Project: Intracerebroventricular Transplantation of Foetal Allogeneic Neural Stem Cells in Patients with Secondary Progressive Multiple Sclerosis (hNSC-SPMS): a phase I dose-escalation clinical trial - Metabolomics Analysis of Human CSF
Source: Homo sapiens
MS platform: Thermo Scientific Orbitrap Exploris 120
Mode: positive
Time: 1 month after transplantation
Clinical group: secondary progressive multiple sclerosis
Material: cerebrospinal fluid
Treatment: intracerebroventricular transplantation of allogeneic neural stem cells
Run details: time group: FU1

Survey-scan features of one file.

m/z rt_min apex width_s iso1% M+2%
371.1013 3.30 2.3e7 3 23 16
223.0636 3.30 2.0e7 2 7 9
593.1580 3.30 1.9e7 2 51 33
445.1202 3.30 9.5e6 3 31 23
355.0699 3.30 5.5e6 3 - -
224.0632 3.30 3.1e6 2 8 8
701.1380 3.30 2.3e6 3 47 -
577.1269 3.30 1.6e6 2 43 34
297.0824 3.30 1.4e6 2 - -
356.0689 3.30 1.3e6 3 10 9
389.1119 3.30 1.3e6 3 32 23
628.1952 3.31 2.3e8 3 59 42
611.1686 3.31 6.8e6 3 48 33
656.2265 3.31 3.4e6 3 65 33
655.1325 3.31 2.0e6 2 48 35
248.0589 3.31 1.9e6 3 8 9
241.0742 3.31 1.7e6 3 - -
639.1443 3.31 1.1e6 2 - -
649.1246 3.31 1.0e6 3 - -
614.1649 3.32 9.9e5 3 32 -
785.1466 3.35 2.5e6 1 70 47
359.3157 3.37 1.8e6 2 22 2
857.1862 3.38 5.9e6 4 76 62
783.1675 3.38 4.0e6 2 67 52
852.2309 3.38 2.5e6 4 77 57
778.2121 3.38 2.5e6 2 70 48
762.1808 3.43 1.1e6 3 67 47
783.1674 3.47 1.8e6 2 68 51
779.2125 3.47 1.0e6 2 70 33
924.2706 3.51 3.9e6 8 83 -
929.2260 3.52 3.4e6 8 83 74
926.2694 3.52 2.8e6 8 55 -
785.1467 3.54 1.0e6 2 62 45
310.3105 3.56 3.2e6 2 23 2
90.9768 3.58 1.1e6 16 - -
226.9515 3.60 1.6e6 46 - -
704.1934 3.63 1.2e6 2 62 44
709.1488 3.63 1.1e6 2 60 42
113.0711 3.65 1.0e6 1 - -
371.1013 3.67 2.4e6 5 - -
803.1705 3.67 1.6e6 4 67 45
336.3262 3.67 1.6e6 2 24 -
804.2656 3.67 1.3e6 4 75 51
355.0700 3.67 1.1e6 4 - -
781.1879 3.67 1.0e8 4 73 59
776.2329 3.67 8.9e7 4 73 59
741.1960 3.67 7.8e6 3 66 49
785.1496 3.67 2.3e6 2 63 48
445.1202 3.67 1.3e6 4 33 21
519.1391 3.70 2.2e6 4 37 23
113.0711 3.70 1.5e6 1 - -
568.1920 3.70 7.6e6 2 44 27
573.1473 3.70 7.4e6 2 43 24
81.0448 3.71 3.6e6 2 3 -
124.0871 3.71 1.3e6 1 - -
83.0605 3.71 1.1e6 2 - -
709.1488 3.72 3.3e6 2 57 39
704.1934 3.72 2.5e6 2 60 39
74.0964 3.72 1.8e6 25 - -
669.1563 3.72 1.1e6 2 63 44
785.1472 3.73 1.3e6 2 61 45
633.1507 3.77 2.5e6 4 50 34
559.1317 3.77 2.2e6 4 44 25
832.5836 3.77 1.2e6 2 - -
543.1004 3.77 1.1e6 3 42 25
485.1128 3.77 1.0e6 4 34 21
848.5394 3.78 1.9e6 2 50 -
90.9768 3.78 6.5e6 2 - -
425.2148 3.78 2.8e6 4 21 3
226.9515 3.79 1.4e7 2 3 1
780.5520 3.79 1.0e7 2 52 -
782.5690 3.79 8.6e6 2 47 -
760.5865 3.79 5.1e6 4 43 12
430.9139 3.79 4.4e6 1 6 -
362.9265 3.79 4.0e6 1 4 -
804.5521 3.79 3.7e6 2 53 -
808.5839 3.79 3.3e6 2 52 -
158.9641 3.79 3.3e6 2 - -
806.5678 3.79 3.1e6 3 58 -
498.9015 3.79 2.5e6 1 8 -
566.8889 3.79 1.8e6 1 9 -
810.6020 3.79 1.7e6 5 55 27
725.5575 3.79 1.7e6 2 49 12
294.9390 3.79 1.6e6 1 - -
538.1450 3.79 1.2e6 3 38 25
634.8764 3.79 1.1e6 1 - -
702.8640 3.79 9.8e5 1 - -
758.5700 3.79 1.5e7 5 47 -
784.5863 3.79 3.8e6 5 46 -
786.6017 3.79 3.7e6 5 47 11
247.1666 3.79 3.6e6 1 13 -
304.8944 3.79 3.5e6 1 - -
144.9822 3.79 6.7e7 1 5 51
121.9664 3.79 2.6e6 1 - -
123.9645 3.79 1.4e6 1 - -
103.9555 3.79 1.3e6 1 - -
140.0683 3.79 1.0e6 1 - -
287.8890 3.80 3.8e7 1 3 3
90.5071 3.80 4.4e6 1 - -
94.0453 3.80 3.1e6 2 - -
359.8189 3.80 2.8e6 1 - -
90.0071 3.80 2.5e6 2 - -
314.8499 3.80 1.5e6 1 - -
90.0055 3.80 1.3e6 2 - -
355.8764 3.80 1.3e6 1 - -
505.7494 3.80 1.1e6 1 - -
464.7227 3.80 1.0e6 1 - -
433.8192 3.80 9.8e5 1 - -
110.0202 3.80 3.3e8 3 - -
98.5122 3.80 1.9e8 3 0 2
89.5069 3.80 1.5e8 2 - -
182.9852 3.80 1.5e8 1 5 8
154.9902 3.80 7.5e7 2 4 1
141.9587 3.80 6.5e7 1 3 -
111.0203 3.80 5.2e7 3 - -
113.9638 3.80 4.0e7 5 2 -
110.5218 3.80 2.9e7 2 - -
328.9156 3.80 2.5e7 1 6 6
406.7481 3.80 2.2e7 3 49 -
109.0226 3.80 1.9e7 3 - -
159.9692 3.80 1.6e7 2 3 3
99.0139 3.80 1.3e7 2 - -
205.0172 3.80 1.2e7 2 2 25
99.5124 3.80 1.1e7 4 - -
97.5146 3.80 1.0e7 3 - -
130.5334 3.80 9.6e6 2 - -
90.0086 3.80 9.3e6 2 - -
118.5278 3.80 9.1e6 3 - -
180.9899 3.80 9.1e6 1 4 -
88.5092 3.80 7.8e6 3 - -
305.8996 3.80 7.8e6 1 - -
110.5206 3.80 7.4e6 3 - -
418.7481 3.80 7.4e6 3 51 -
163.9906 3.80 6.5e6 2 5 17
111.5193 3.80 5.2e6 2 - -
407.7565 3.80 5.1e6 3 53 -
138.9954 3.80 4.8e6 1 - -
110.5189 3.80 4.7e6 3 - -
181.9883 3.80 4.6e6 1 - -
419.7564 3.80 4.5e6 3 69 -
99.0123 3.80 4.4e6 2 - -
285.8936 3.80 4.4e6 1 - -
479.7133 3.80 4.4e6 1 56 -
139.9880 3.80 4.3e6 1 - -
186.9810 3.80 4.2e6 2 - -
152.9949 3.80 4.0e6 2 - -
139.9634 3.80 3.8e6 1 - -
112.5278 3.80 3.3e6 3 - -
183.9857 3.80 3.3e6 1 14 59
326.9203 3.80 3.1e6 1 - -
89.0084 3.80 3.0e6 2 - -
432.7639 3.80 2.7e6 3 44 -
286.8921 3.80 2.4e6 1 - -
140.9618 3.80 2.4e6 1 - -
91.5047 3.80 2.1e6 2 - -
200.0005 3.80 2.0e6 1 - -
132.5313 3.80 2.0e6 3 - -
100.0114 3.80 2.0e6 2 - -
224.0117 3.80 1.9e6 1 - -
246.8622 3.80 1.7e6 1 - -
491.7135 3.80 1.7e6 1 67 -
327.9185 3.80 1.6e6 1 - -
142.9591 3.80 1.5e6 1 - -
153.9934 3.80 1.5e6 2 - -
429.2134 3.80 1.4e6 1 35 -
290.8872 3.80 1.3e6 1 - -
137.9875 3.80 1.3e6 2 - -
97.9690 3.80 1.3e6 1 - -
140.9958 3.80 1.3e6 2 - -
405.7504 3.80 1.3e6 4 - -
628.1952 3.80 1.3e6 10 52 -
431.7561 3.80 1.3e6 3 51 -
196.0168 3.80 1.2e6 2 - -
131.0351 3.80 1.2e6 2 - -
105.5201 3.80 1.1e6 2 - -
449.7266 3.80 1.1e6 2 68 -
303.9043 3.80 1.1e6 1 - -
82.5371 3.80 1.1e6 2 - -
91.0060 3.80 1.0e6 2 - -
433.2977 3.80 9.9e5 3 56 -
234.1320 3.80 9.8e5 3 - -
112.0181 3.81 1.8e7 3 - -
109.5219 3.81 9.5e6 2 - -
131.5336 3.81 5.3e6 2 - -
420.7641 3.81 4.8e6 3 66 -
98.0137 3.81 4.7e6 2 - -
77.9988 3.81 4.6e6 3 - -
131.9743 3.81 4.5e6 13 - -
80.0495 3.81 2.4e6 1 - -
113.0169 3.81 2.2e6 4 - -
155.9907 3.81 1.6e6 2 - -
112.5198 3.81 1.5e6 3 - -
109.5243 3.81 1.5e6 3 - -
406.2505 3.81 1.2e6 2 - -
112.9670 3.81 1.0e6 2 - -
111.5220 3.81 4.7e6 2 - -
90.5070 3.81 4.3e6 1 - -
90.5260 3.81 2.1e6 4 - -
102.0340 3.82 4.3e6 5 - -
115.0157 3.82 2.6e6 3 - -
116.0151 3.82 1.6e6 2 - -
149.9528 3.82 1.5e6 2 - -
192.9762 3.82 1.5e6 3 - -
392.2586 3.82 1.4e6 3 37 -
195.9934 3.82 1.1e6 5 - -
95.5018 3.82 1.1e6 2 - -
104.5072 3.82 1.0e6 3 - -
102.5094 3.82 2.8e6 2 - -
190.9793 3.82 2.7e6 2 - -
99.0125 3.82 2.0e6 13 - -
171.9847 3.82 1.9e6 2 - -
103.5078 3.82 1.5e6 2 - -
94.5024 3.82 1.5e6 2 - -
194.9750 3.82 1.2e6 2 - -
81.5206 3.82 1.1e6 4 - -
399.7640 3.83 8.1e6 4 53 -
93.5040 3.83 2.7e6 3 - -
119.0138 3.83 1.2e6 6 - -
223.9884 3.83 1.1e6 11 - -
703.5754 3.83 3.7e6 6 42 12
343.2858 3.83 2.8e6 4 46 -
68.9935 3.86 2.3e6 9 - -
519.1392 3.86 1.2e6 27 51 -
172.9563 3.89 1.0e6 6 - -
99.5124 3.90 3.4e6 6 - -
99.5124 4.01 2.7e6 6 - -
68.9935 4.02 1.5e6 3 - -
68.9935 4.06 1.4e6 3 - -
99.5124 4.09 2.2e6 4 - -
68.9935 4.10 1.3e6 1 - -
171.9930 4.11 1.7e6 21 5 -
68.9935 4.12 9.9e5 2 - -
186.9562 4.14 1.4e6 26 5 -
158.9613 4.14 6.0e6 26 2 -
99.5127 4.14 1.9e6 1 - -
199.9879 4.14 1.6e6 18 - -
176.9719 4.15 1.1e6 24 - -
99.5124 4.19 2.4e6 6 - -
99.5127 4.28 1.8e6 1 - -
99.5127 4.29 1.7e6 1 - -
99.5124 4.34 2.1e6 2 - -
99.5127 4.35 1.7e6 1 - -
99.5124 4.42 1.8e6 1 3 -
99.5124 4.43 1.8e6 1 - -
99.5124 4.45 1.7e6 2 - -
99.5126 4.51 1.6e6 1 - -
99.5124 4.51 2.0e6 7 - -
99.5127 4.69 1.6e6 1 - -
99.5124 4.72 1.9e6 15 - -
99.5124 4.82 1.7e6 1 - -
99.5127 4.87 1.6e6 2 - -
99.5126 4.89 1.7e6 1 - -
